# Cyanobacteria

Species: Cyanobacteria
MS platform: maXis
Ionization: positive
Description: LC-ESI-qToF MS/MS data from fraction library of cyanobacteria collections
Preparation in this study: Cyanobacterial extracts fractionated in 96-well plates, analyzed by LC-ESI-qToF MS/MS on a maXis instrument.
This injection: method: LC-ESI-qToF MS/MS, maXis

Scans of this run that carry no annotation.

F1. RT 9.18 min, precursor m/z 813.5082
mz	I %
813.512	100
519.292	31
809.507	18
535.291	15
313.270	13
810.526	12
638.515	11
795.450	10
375.213	10
584.459	10
460.244	9
471.270	9
772.512	9
574.178	9
127.039	8
497.365	8
686.359	8
259.204	8

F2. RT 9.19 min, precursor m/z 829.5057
mz	I %
829.506	100
811.495	13
662.402	12
783.466	10
827.500	8
701.422	8
591.321	7
578.308	7
647.377	7
812.505	6
509.239	6
826.570	6
605.325	6
702.432	5
633.366	5
520.289	4
288.918	4
592.314	4

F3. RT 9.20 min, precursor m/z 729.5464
mz	I %
710.334	100
729.550	80
711.334	43
634.313	33
712.338	26
501.238	20
635.314	17
651.314	13
636.327	12
623.331	11
502.237	11
313.273	10
622.317	10
487.218	9
476.272	9
595.332	8
465.234	8
652.321	8

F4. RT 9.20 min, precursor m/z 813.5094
mz	I %
813.514	100
519.292	27
535.280	18
809.535	17
536.293	15
168.084	12
515.505	12
211.102	11
304.226	11
259.188	10
158.973	10
468.854	10
323.196	10
436.336	10
480.318	10
535.350	9
388.283	9
226.945	9

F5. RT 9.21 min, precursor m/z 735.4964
mz	I %
735.501	100
661.185	14
731.562	14
183.114	11
733.502	10
397.324	9
494.515	9
662.192	9
730.558	9
732.430	9
107.051	9
369.280	9
665.887	9
144.084	8
733.601	8
309.211	8
117.067	8
359.270	7

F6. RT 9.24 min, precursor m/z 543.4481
mz	I %
543.448	100
541.368	6
177.115	5
263.199	5
221.048	5
394.093	4
413.259	4
388.154	4
134.097	4
406.971	4
142.936	4
151.086	4
407.131	4
505.468	4
511.414	4
284.092	4
383.338	4
430.312	4

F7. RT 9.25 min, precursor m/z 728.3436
mz	I %
710.333	100
634.321	49
711.337	48
712.345	33
728.351	21
579.344	19
651.324	19
635.326	18
714.471	13
475.205	13
530.214	12
622.327	12
726.545	11
487.277	10
225.133	10
309.222	10
405.254	10
652.337	10

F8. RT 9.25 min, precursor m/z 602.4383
mz	I %
602.441	100
600.440	22
299.199	21
321.218	16
176.152	15
452.430	14
187.106	14
376.253	14
304.222	13
252.740	13
305.241	13
328.836	13
319.267	13
569.514	13
141.073	12
278.207	12
158.101	12
327.221	12

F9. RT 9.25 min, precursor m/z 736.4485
mz	I %
736.454	100
480.248	31
497.305	15
107.086	12
159.121	9
734.593	9
481.256	9
229.059	9
359.263	9
723.394	9
533.330	9
483.255	8
339.210	8
647.004	8
235.163	8
433.331	8
264.130	8
378.242	8

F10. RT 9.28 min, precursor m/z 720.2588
mz	I %
633.153	100
634.158	27
561.445	18
635.172	12
213.212	11
355.184	11
718.407	11
687.449	10
648.087	9
459.352	9
619.151	9
105.069	9
676.384	9
158.962	9
177.057	9
236.140	9
501.301	9
321.228	8

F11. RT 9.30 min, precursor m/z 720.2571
mz	I %
633.157	100
634.153	39
285.243	14
600.118	13
561.450	12
635.162	10
577.292	9
640.832	9
650.445	9
181.046	9
408.241	9
543.437	9
313.274	8
651.414	8
718.473	8
527.289	8
171.112	8
422.266	8

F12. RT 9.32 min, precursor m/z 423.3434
mz	I %
423.344	100
285.103	8
284.207	8
379.280	8
407.317	8
303.086	8
347.352	7
149.023	7
395.205	6
415.252	6
170.997	6
420.325	6
421.322	6
353.174	6
288.928	5
311.237	5
